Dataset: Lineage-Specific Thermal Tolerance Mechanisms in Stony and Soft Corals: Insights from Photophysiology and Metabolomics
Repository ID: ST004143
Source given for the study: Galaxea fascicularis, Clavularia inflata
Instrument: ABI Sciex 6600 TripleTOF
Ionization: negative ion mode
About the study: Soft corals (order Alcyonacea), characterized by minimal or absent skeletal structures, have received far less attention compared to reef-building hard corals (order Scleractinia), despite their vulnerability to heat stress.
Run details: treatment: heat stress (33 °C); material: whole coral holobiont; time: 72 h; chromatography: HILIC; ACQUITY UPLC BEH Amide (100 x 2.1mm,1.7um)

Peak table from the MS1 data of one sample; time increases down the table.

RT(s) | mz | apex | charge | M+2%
485 | 114.020 | 1.3e6 | - | -
485 | 218.006 | 1.2e6 | - | -
486 | 98.025 | 2.0e6 | - | -
486 | 425.041 | 6.5e5 | 1 | -
487 | 87.020 | 3.7e6 | - | -
487 | 344.039 | 8.7e5 | - | -
487 | 82.030 | 2.5e6 | 1 | -
487 | 75.009 | 2.1e6 | - | -
487 | 122.036 | 1.2e6 | - | -
487 | 441.018 | 9.6e5 | - | -
488 | 114.020 | 1.3e6 | - | -
489 | 343.037 | 2.5e6 | - | -
489 | 374.992 | 1.0e6 | - | -
489 | 507.044 | 6.3e5 | 1 | -
489 | 359.015 | 3.2e6 | - | -
489 | 115.051 | 2.2e6 | 1 | -
489 | 75.009 | 1.9e6 | - | -
489 | 98.025 | 1.9e6 | - | -
489 | 124.052 | 1.9e6 | - | -
489 | 591.014 | 6.1e5 | - | -
491 | 100.004 | 1.7e6 | - | -
491 | 87.020 | 3.5e6 | - | -
492 | 115.051 | 2.1e6 | - | -
492 | 360.017 | 7.1e5 | - | -
493 | 113.036 | 1.7e6 | - | -
494 | 100.004 | 1.7e6 | - | -
494 | 174.993 | 1.5e6 | - | -
495 | 116.025 | 2.0e6 | - | -
495 | 122.036 | 1.3e6 | - | -
495 | 301.027 | 7.2e5 | - | -
496 | 99.020 | 8.8e6 | - | -
496 | 82.030 | 2.3e6 | - | -
497 | 126.971 | 1.7e6 | - | -
497 | 82.041 | 4.7e6 | - | -
498 | 203.030 | 6.3e5 | - | -
499 | 115.051 | 2.2e6 | - | -
499 | 124.052 | 1.8e6 | - | -
499 | 75.009 | 2.1e6 | - | -
499 | 97.041 | 1.1e6 | - | -
500 | 195.906 | 5.1e6 | - | -
500 | 186.008 | 7.8e5 | - | -
501 | 82.030 | 2.3e6 | - | -
501 | 75.009 | 2.1e6 | - | -
502 | 114.934 | 7.8e5 | - | -
503 | 196.904 | 1.6e6 | - | -
503 | 79.030 | 2.7e6 | - | -
503 | 82.030 | 2.2e6 | - | -
503 | 109.041 | 1.7e6 | - | -
503 | 117.929 | 1.7e6 | - | -
503 | 192.911 | 1.7e6 | - | -
503 | 94.981 | 8.4e5 | - | -
504 | 99.020 | 8.5e6 | - | -
504 | 87.020 | 3.5e6 | - | -
507 | 82.041 | 4.9e6 | - | -
507 | 75.009 | 2.2e6 | - | -
507 | 114.020 | 1.4e6 | - | -
507 | 122.036 | 1.2e6 | - | -
510 | 126.971 | 1.4e6 | - | -
510 | 114.020 | 1.4e6 | - | -
511 | 87.020 | 3.2e6 | - | -
511 | 100.004 | 1.8e6 | - | -
511 | 95.025 | 1.5e6 | - | -
511 | 115.051 | 2.0e6 | - | -
511 | 113.036 | 1.6e6 | - | -
511 | 1067.890 | 8.5e5 | 2 | -
512 | 79.030 | 2.2e6 | - | -
512 | 78.959 | 9.2e5 | - | -
514 | 818.263 | 1.7e6 | 2 | -
514 | 96.970 | 1.6e6 | - | -
514 | 114.020 | 1.4e6 | - | -
515 | 116.025 | 1.9e6 | - | -
515 | 124.052 | 1.6e6 | - | -
515 | 122.036 | 1.0e6 | - | -
516 | 82.030 | 2.4e6 | - | -
516 | 899.289 | 1.4e6 | 2 | -
516 | 116.929 | 9.5e6 | - | -
516 | 126.971 | 1.1e6 | - | -
517 | 99.020 | 8.2e6 | - | -
517 | 91.030 | 4.2e6 | - | -
517 | 112.999 | 1.5e6 | - | -
518 | 82.030 | 2.1e6 | - | -
518 | 96.970 | 1.5e6 | - | -
518 | 82.041 | 4.7e6 | - | -
518 | 78.959 | 1.1e6 | - | -
520 | 122.036 | 9.2e5 | - | -
521 | 87.020 | 3.0e6 | - | -
523 | 79.030 | 1.9e6 | - | -
523 | 109.041 | 1.5e6 | 1 | -
523 | 114.020 | 1.4e6 | - | -
526 | 98.025 | 2.1e6 | - | -
526 | 260.963 | 5.1e5 | - | -
527 | 100.004 | 1.8e6 | - | -
528 | 75.009 | 2.4e6 | - | -
528 | 112.015 | 2.6e6 | - | -
528 | 109.041 | 1.6e6 | - | -
528 | 122.036 | 8.8e5 | - | -
528 | 85.006 | 7.2e5 | - | -
530 | 202.026 | 3.4e6 | - | -
530 | 87.020 | 3.0e6 | - | -
530 | 115.051 | 2.3e6 | - | -
530 | 96.970 | 1.8e6 | - | -
530 | 114.020 | 1.4e6 | - | -
531 | 124.052 | 1.4e6 | - | -
531 | 78.959 | 1.3e6 | - | -
531 | 121.030 | 8.0e5 | - | -
532 | 99.020 | 7.8e6 | - | -
532 | 112.015 | 2.5e6 | - | -
532 | 98.025 | 2.0e6 | - | -
532 | 100.004 | 1.9e6 | - | -
533 | 82.041 | 4.7e6 | - | -
534 | 122.036 | 9.0e5 | - | -
534 | 75.009 | 2.5e6 | - | -
536 | 116.929 | 8.7e6 | - | -
536 | 99.020 | 7.9e6 | - | -
536 | 91.030 | 3.5e6 | - | -
536 | 87.020 | 3.0e6 | - | -
536 | 82.030 | 1.9e6 | - | -
536 | 96.970 | 1.7e6 | - | -
537 | 82.041 | 4.5e6 | - | -
537 | 100.004 | 1.8e6 | - | -
537 | 124.052 | 1.5e6 | - | -
538 | 338.893 | 1.8e6 | - | -
539 | 114.020 | 1.7e6 | - | -
539 | 96.970 | 1.5e6 | - | -
540 | 272.883 | 3.6e6 | - | -
540 | 115.051 | 2.2e6 | - | -
540 | 98.025 | 2.1e6 | - | -
540 | 116.929 | 9.0e6 | - | -
541 | 87.020 | 2.8e6 | - | -
541 | 96.970 | 1.6e6 | - | -
543 | 82.041 | 5.0e6 | - | -
544 | 99.020 | 8.1e6 | - | -
544 | 91.030 | 3.3e6 | - | -
544 | 112.015 | 2.5e6 | - | -
544 | 98.025 | 2.0e6 | - | -
544 | 113.036 | 1.6e6 | - | -
544 | 122.036 | 9.1e5 | - | -
546 | 94.981 | 1.2e6 | - | -
546 | 100.004 | 1.9e6 | - | -
547 | 96.970 | 1.5e6 | - | -
548 | 115.051 | 2.0e6 | - | -
548 | 114.020 | 1.4e6 | - | -
549 | 79.030 | 1.7e6 | - | -
550 | 87.020 | 3.0e6 | - | -
550 | 98.025 | 2.1e6 | - | -
550 | 91.030 | 3.4e6 | - | -
550 | 113.036 | 1.5e6 | - | -
551 | 124.052 | 1.4e6 | - | -
554 | 99.020 | 7.7e6 | - | -
554 | 91.030 | 3.4e6 | - | -
554 | 100.004 | 1.9e6 | - | -
554 | 350.860 | 6.0e5 | - | -
555 | 82.030 | 1.8e6 | - | -
556 | 91.030 | 3.4e6 | - | -
556 | 108.020 | 1.7e6 | - | -
557 | 114.020 | 1.4e6 | - | -
559 | 82.030 | 1.9e6 | - | -
559 | 79.030 | 1.6e6 | - | -
560 | 98.025 | 2.1e6 | - | -
561 | 113.036 | 1.5e6 | - | -
563 | 115.051 | 2.2e6 | - | -
563 | 114.020 | 1.5e6 | - | -
564 | 87.020 | 2.8e6 | - | -
564 | 91.030 | 3.3e6 | - | -
564 | 258.927 | 6.8e5 | - | -
565 | 116.929 | 7.8e6 | - | -
565 | 98.025 | 2.3e6 | - | -
566 | 79.030 | 1.5e6 | - | -
566 | 122.036 | 7.9e5 | - | -
566 | 82.041 | 4.8e6 | - | -
566 | 85.006 | 7.7e5 | - | -
567 | 109.041 | 1.7e6 | 1 | -
568 | 112.015 | 2.6e6 | - | -
568 | 112.999 | 1.3e6 | - | -
570 | 99.020 | 7.7e6 | - | -
570 | 87.020 | 3.0e6 | - | -
570 | 165.019 | 1.5e6 | - | -
570 | 122.036 | 8.7e5 | - | -
570 | 113.036 | 1.4e6 | - | -
571 | 82.041 | 4.8e6 | - | -
571 | 75.009 | 2.4e6 | - | -
571 | 100.004 | 2.0e6 | - | -
572 | 112.015 | 2.4e6 | - | -
572 | 82.030 | 1.9e6 | - | -
572 | 79.030 | 1.5e6 | - | -
572 | 112.999 | 1.3e6 | - | -
572 | 186.934 | 5.6e5 | - | -
573 | 82.041 | 5.3e6 | - | -
573 | 96.970 | 1.2e6 | - | -
574 | 115.051 | 2.1e6 | - | -
574 | 203.023 | 4.1e6 | - | -
574 | 113.036 | 1.5e6 | - | -
574 | 122.036 | 8.4e5 | - | -
577 | 87.020 | 3.1e6 | - | -
578 | 124.052 | 1.4e6 | - | -
578 | 116.929 | 8.6e6 | - | -
578 | 99.020 | 7.7e6 | - | -
578 | 114.020 | 1.5e6 | - | -
579 | 112.015 | 2.5e6 | - | -
579 | 79.030 | 1.7e6 | - | -
